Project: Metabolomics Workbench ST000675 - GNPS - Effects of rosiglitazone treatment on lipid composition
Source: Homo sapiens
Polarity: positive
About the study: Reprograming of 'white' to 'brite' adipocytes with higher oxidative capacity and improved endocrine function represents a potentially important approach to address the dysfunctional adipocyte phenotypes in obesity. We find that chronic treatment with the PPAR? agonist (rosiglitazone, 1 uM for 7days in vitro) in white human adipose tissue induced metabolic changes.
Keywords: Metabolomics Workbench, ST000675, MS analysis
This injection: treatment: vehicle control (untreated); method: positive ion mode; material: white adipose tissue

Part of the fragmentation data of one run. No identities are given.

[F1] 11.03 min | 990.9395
ms2 = [(74.0996, 1), (88.1134, 5), (102.1290, 19), (577.5229, 1), (623.4976, 1), (625.5147, 1), (645.6129, 4), (645.6405, 1), (651.5312, 1), (691.6075, 1), (707.5901, 1), (973.8495, 1), (973.8731, 1), (990.9298, 100)]

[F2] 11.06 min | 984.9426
ms2 = [(263.2362, 4), (573.4866, 2), (575.5029, 3), (599.5019, 43), (601.5165, 68), (603.5327, 14), (627.5330, 10), (629.5497, 6), (655.5629, 3), (657.5801, 6), (659.5953, 8), (661.6113, 6), (683.5939, 5), (685.6099, 87), (687.6251, 100), (689.6430, 7), (711.6268, 4), (713.6428, 3), (949.8569, 6), (967.8656, 53), (981.7393, 2)]

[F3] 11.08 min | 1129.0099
ms2 = [(261.2200, 2), (547.4713, 4), (549.4852, 7), (551.5013, 4), (573.4854, 19), (575.5009, 29), (577.5164, 19), (599.5003, 17), (601.5164, 19), (603.5317, 8), (827.7106, 2), (829.7241, 14), (831.7394, 2), (837.7249, 4), (855.7395, 64), (857.7525, 6), (872.7642, 1), (883.7676, 4), (1111.9731, 4), (1129.0033, 100)]

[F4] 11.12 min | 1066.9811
ms2 = [(100.1137, 1), (264.2757, 1), (284.2925, 2), (502.4844, 1), (522.5264, 2), (530.5117, 1), (540.5354, 3), (546.4877, 1), (548.5282, 2), (566.5256, 1), (688.6288, 1), (726.6915, 1), (760.7389, 1), (782.7370, 4), (782.7516, 1), (784.7469, 35), (786.7612, 22), (802.7823, 2), (804.7697, 4), (810.7646, 15), (812.7816, 3), (838.7970, 4), (840.8421, 1), (866.8209, 2), (1049.9012, 2), (1049.9271, 2), (1066.9927, 100)]

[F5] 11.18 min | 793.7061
ms2 = [(111.1214, 2), (494.4155, 27), (495.4364, 6), (495.4575, 2), (496.4435, 8), (520.4564, 13), (521.4583, 17), (522.4531, 17), (548.4719, 13), (548.4918, 6), (550.4958, 2), (575.5089, 16), (576.5043, 6), (576.5251, 10), (793.7136, 100)]

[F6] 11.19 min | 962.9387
ms2 = [(575.5000, 4), (576.5051, 12), (577.5088, 13), (578.5198, 9), (579.5234, 7), (603.5327, 22), (604.5357, 59), (605.5396, 55), (606.5510, 7), (607.5543, 6), (631.5621, 2), (632.5673, 9), (633.5735, 13), (634.5818, 8), (635.5856, 9), (659.5947, 3), (660.5984, 10), (661.6084, 41), (662.6130, 98), (663.6163, 100), (664.6309, 9), (665.6332, 8), (687.6227, 3), (688.6294, 10), (689.6329, 18), (690.6448, 6), (691.6473, 7), (945.8732, 9)]

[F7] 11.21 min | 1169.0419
ms2 = [(573.4882, 1), (575.4894, 1), (575.5093, 2), (577.5176, 6), (585.4885, 1), (587.5015, 5), (589.5197, 6), (591.5364, 5), (599.4962, 5), (601.5164, 8), (603.5330, 7), (605.5443, 1), (613.5196, 7), (615.5228, 7), (617.5412, 1), (851.7578, 2), (853.7749, 2), (857.7729, 1), (867.7372, 1), (869.7522, 31), (871.7782, 6), (881.7517, 3), (883.7621, 3), (895.7729, 24), (897.7948, 4), (923.7976, 1), (1152.0049, 3), (1169.0365, 100)]

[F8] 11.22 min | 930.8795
ms2 = [(575.4965, 5), (601.5118, 20), (602.5273, 2), (603.5316, 54), (605.5403, 5), (605.5604, 2), (629.5516, 15), (630.5504, 3), (631.5627, 100), (633.5784, 27), (645.6095, 3), (657.5950, 4), (659.6270, 4), (671.6212, 2), (895.7336, 2), (913.8115, 8), (913.8346, 3), (913.8707, 2)]

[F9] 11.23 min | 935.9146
ms2 = [(549.4861, 17), (550.4890, 23), (577.5170, 37), (578.5209, 59), (605.5485, 29), (606.5521, 50), (607.5668, 2), (608.5672, 5), (633.5795, 28), (634.5834, 56), (635.5953, 52), (636.5986, 100), (661.6119, 35), (662.6143, 78), (663.6252, 4), (664.6260, 10), (689.6422, 7), (690.6436, 19), (918.8584, 4)]

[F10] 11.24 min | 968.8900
ms2 = [(88.1118, 1), (315.2748, 1), (591.5634, 3), (593.5956, 1), (599.5021, 5), (600.5161, 1), (601.5077, 1), (601.5305, 1), (603.5326, 2), (619.6036, 11), (622.6205, 1), (623.6287, 1), (639.5656, 1), (641.5876, 2), (645.6197, 2), (653.5535, 1), (654.5559, 1), (667.6086, 1), (669.6196, 16), (671.6299, 25), (673.6455, 5), (681.5820, 1), (683.5857, 1), (695.6313, 3), (697.6489, 2), (951.8745, 21), (965.8595, 1), (968.8766, 100)]

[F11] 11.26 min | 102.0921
ms2 = [(57.0732, 3), (58.0686, 92), (60.0479, 100), (60.0841, 54), (72.0833, 18), (74.0989, 67), (102.0914, 40)]

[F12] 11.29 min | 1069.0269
ms2 = [(100.1123, 3), (264.2671, 3), (266.2839, 2), (504.5152, 5), (522.5200, 6), (530.5369, 3), (540.5336, 2), (548.5372, 2), (728.6755, 2), (784.7476, 16), (786.7618, 100), (788.7761, 9), (804.7699, 8), (812.7795, 33), (814.7971, 11), (830.7840, 4), (840.8123, 9), (868.8465, 3)]

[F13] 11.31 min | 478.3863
ms2 = [(88.1136, 100)]

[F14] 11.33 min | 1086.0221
ms2 = [(88.1161, 3), (102.1291, 12), (103.1336, 2), (116.1430, 4), (522.5358, 5), (590.5509, 2), (604.5260, 2), (728.6810, 2), (728.7172, 4), (756.7122, 2), (784.7394, 1), (784.7711, 3), (786.7584, 16), (788.7874, 1), (803.7904, 1), (803.8119, 3), (812.7372, 3), (812.7971, 10), (814.7986, 1), (840.7867, 1), (840.8317, 3), (868.8414, 5), (979.8750, 5), (1026.8634, 3), (1068.9701, 5), (1069.0206, 28), (1069.1019, 1), (1086.0203, 100)]

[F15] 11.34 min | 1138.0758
ms2 = [(262.2495, 8), (264.2685, 3), (558.5567, 6), (579.5222, 4), (584.5803, 7), (612.6111, 5), (754.7035, 5), (780.6941, 3), (780.7225, 11), (808.7568, 6), (836.8002, 5), (838.8003, 51), (840.8121, 100), (842.8250, 5), (855.7438, 3), (864.7488, 3), (864.8115, 37), (866.8268, 47), (868.8397, 3), (881.7615, 8), (892.8447, 16), (894.8480, 3), (894.8817, 6), (1121.0514, 75)]

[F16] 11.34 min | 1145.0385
ms2 = [(313.2729, 1), (551.5002, 3), (561.4846, 2), (563.4999, 2), (565.5115, 2), (575.4995, 4), (577.5164, 17), (579.5278, 1), (587.4988, 2), (589.5162, 14), (591.5294, 8), (593.5491, 1), (601.5142, 10), (603.5294, 5), (605.5501, 4), (615.5341, 16), (617.5481, 1), (633.4940, 1), (843.7391, 3), (845.7508, 3), (853.7637, 3), (857.7564, 3), (871.7701, 25), (885.7722, 1), (888.7941, 2), (1128.0127, 2), (1141.3920, 1), (1145.0358, 100)]

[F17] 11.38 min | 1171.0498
ms2 = [(339.2872, 1), (575.5000, 2), (577.5176, 10), (579.5327, 1), (587.5019, 2), (589.5177, 6), (591.5341, 6), (593.5480, 1), (599.4933, 1), (601.5168, 8), (603.5345, 11), (605.5438, 3), (613.5082, 1), (613.5281, 1), (615.5286, 23), (617.5484, 4), (619.5616, 1), (853.7647, 2), (865.7609, 1), (869.7610, 6), (871.7698, 16), (879.7772, 2), (883.7749, 4), (885.7780, 1), (897.7808, 23), (899.8073, 2), (914.8120, 1), (1171.0535, 100)]

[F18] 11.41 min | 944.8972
ms2 = [(88.1134, 4), (573.4926, 2), (575.5024, 7), (577.5209, 2), (587.5400, 2), (591.5609, 2), (601.5162, 10), (603.5331, 4), (645.6172, 68), (647.6322, 82), (671.6320, 29), (673.6470, 24), (699.6637, 2), (927.8651, 22), (944.8915, 100)]

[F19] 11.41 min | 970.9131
ms2 = [(88.1137, 2), (391.3913, 2), (575.4986, 2), (577.5230, 1), (601.5172, 12), (603.5351, 3), (645.6255, 2), (669.6171, 2), (671.6326, 69), (673.6467, 62), (697.6541, 4), (699.6668, 5), (953.8907, 20), (970.9061, 100)]

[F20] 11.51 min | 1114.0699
ms2 = [(116.1445, 5), (264.2691, 3), (558.5581, 3), (586.5930, 3), (756.7209, 8), (784.7535, 3), (812.7846, 9), (814.7943, 44), (816.8138, 5), (840.8123, 48), (842.8295, 19), (868.8443, 16), (1097.0543, 100)]

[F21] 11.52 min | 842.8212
ms2 = [(236.2362, 3), (237.2395, 1), (262.2514, 2), (263.2559, 2), (264.2675, 11), (265.2717, 1), (364.3599, 1), (521.4476, 1), (543.4356, 1), (545.4528, 4), (547.4725, 3), (558.5551, 1), (559.5597, 1), (560.5763, 1), (571.4717, 1), (573.4808, 1), (585.5809, 1), (586.5901, 11), (597.4826, 2), (599.5062, 1), (613.6116, 1), (614.6180, 2), (825.6814, 1), (825.7076, 2), (842.8275, 100)]

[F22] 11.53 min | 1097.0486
ms2 = [(236.2378, 2), (262.2499, 2), (264.2677, 2), (550.5626, 1), (558.5542, 2), (584.5701, 2), (586.5936, 3), (612.6038, 2), (728.6902, 4), (756.7175, 9), (784.7487, 3), (786.7668, 1), (788.7646, 1), (812.7827, 8), (814.7962, 32), (816.8131, 6), (832.7982, 1), (840.8116, 41), (842.8260, 14), (868.8450, 16), (870.8693, 2), (896.8628, 1), (1079.9705, 1), (1097.0424, 100)]

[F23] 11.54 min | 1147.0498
ms2 = [(551.5037, 1), (561.4858, 1), (563.4967, 1), (565.5176, 2), (575.5001, 2), (577.5178, 10), (579.5344, 6), (589.5199, 7), (591.5327, 12), (593.5464, 5), (603.5304, 8), (605.5490, 7), (607.5644, 1), (617.5486, 5), (619.5478, 1), (842.8249, 1), (845.7646, 4), (847.7455, 1), (847.7831, 2), (859.7657, 1), (864.7796, 1), (873.7899, 7), (875.7933, 1), (890.8323, 1), (892.8236, 1), (988.9245, 1), (1130.0302, 4), (1147.0502, 100)]

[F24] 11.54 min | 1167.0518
ms2 = [(262.2524, 4), (264.2692, 2), (575.5051, 2), (585.5784, 2), (586.5883, 2), (587.5936, 2), (599.5009, 3), (601.5164, 23), (603.5322, 12), (612.6051, 3), (613.6125, 4), (627.5320, 3), (783.7371, 4), (809.7574, 3), (865.8220, 6), (866.8278, 26), (867.8306, 79), (868.8437, 16), (869.8484, 53), (881.7517, 3), (883.7725, 4), (892.8508, 7), (893.8480, 26), (894.8609, 7), (895.8599, 25), (1149.0864, 2), (1150.0890, 68), (1167.0453, 100)]

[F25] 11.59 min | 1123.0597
ms2 = [(236.2353, 2), (262.2527, 5), (264.2690, 4), (558.5632, 2), (584.5697, 3), (584.5903, 1), (586.5923, 7), (601.5001, 1), (606.6196, 2), (612.6075, 5), (614.6058, 1), (614.6313, 2), (717.6768, 3), (754.7054, 9), (782.7375, 15), (810.7567, 2), (810.7830, 2), (838.7979, 6), (840.8169, 51), (842.8303, 39), (844.8318, 2), (858.8331, 1), (866.8296, 45), (868.8482, 32), (894.8619, 16), (896.8860, 1), (1105.9650, 2), (1123.0632, 100)]

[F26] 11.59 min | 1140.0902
ms2 = [(236.2359, 4), (262.2577, 5), (264.2669, 10), (558.5626, 6), (584.5621, 5), (584.5960, 2), (586.5925, 13), (612.6097, 7), (614.6241, 3), (754.6922, 5), (754.7128, 18), (782.7391, 31), (838.7883, 10), (840.8178, 73), (842.8309, 61), (855.8350, 4), (856.8442, 3), (857.8035, 3), (857.8483, 4), (865.7483, 3), (866.8307, 76), (868.8447, 52), (870.8679, 3), (884.8726, 2), (894.8625, 25), (896.8839, 5), (1123.0751, 100), (1140.1044, 15)]

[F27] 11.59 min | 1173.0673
ms2 = [(575.5002, 1), (577.5212, 4), (579.5259, 2), (587.4955, 1), (589.5216, 5), (591.5299, 3), (593.5469, 2), (601.5133, 4), (603.5314, 6), (605.5495, 10), (607.5651, 1), (615.5347, 11), (617.5507, 6), (619.5612, 3), (645.5797, 1), (647.5827, 1), (868.8496, 2), (871.7789, 6), (873.7873, 5), (885.7925, 1), (888.8123, 1), (890.7907, 1), (899.8049, 12), (915.8229, 1), (916.8333, 2), (1155.8690, 1), (1156.0543, 2), (1173.0699, 100)]

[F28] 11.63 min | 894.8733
ms2 = [(262.2536, 34), (263.2567, 4), (264.2687, 16), (392.3864, 3), (509.4902, 3), (523.4705, 6), (537.5229, 14), (551.5050, 8), (565.5550, 15), (573.4872, 2), (575.4989, 3), (592.5328, 3), (593.5464, 3), (593.5844, 7), (595.5599, 2), (597.4875, 13), (599.5004, 9), (607.5639, 6), (612.6050, 43), (613.6094, 3), (614.6194, 20), (621.6156, 100), (635.5991, 5), (649.6499, 43), (877.7308, 8), (877.8561, 14)]

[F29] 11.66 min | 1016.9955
ms2 = [(577.5187, 5), (603.5339, 42), (605.5497, 25), (631.5652, 41), (633.5800, 15), (659.5967, 10), (661.6110, 10), (687.6288, 14), (689.6431, 46), (715.6589, 27), (717.6733, 100), (743.6923, 7), (999.9284, 8)]

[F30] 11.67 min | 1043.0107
ms2 = [(601.5195, 3), (603.5328, 31), (629.5457, 2), (631.5641, 33), (633.5823, 4), (657.5789, 4), (659.5967, 26), (661.6099, 3), (685.6091, 4), (687.6274, 25), (689.6428, 3), (713.6442, 5), (715.6574, 36), (717.6747, 5), (741.6772, 5), (743.6893, 100), (745.7039, 7), (769.7058, 3), (1025.9467, 13)]
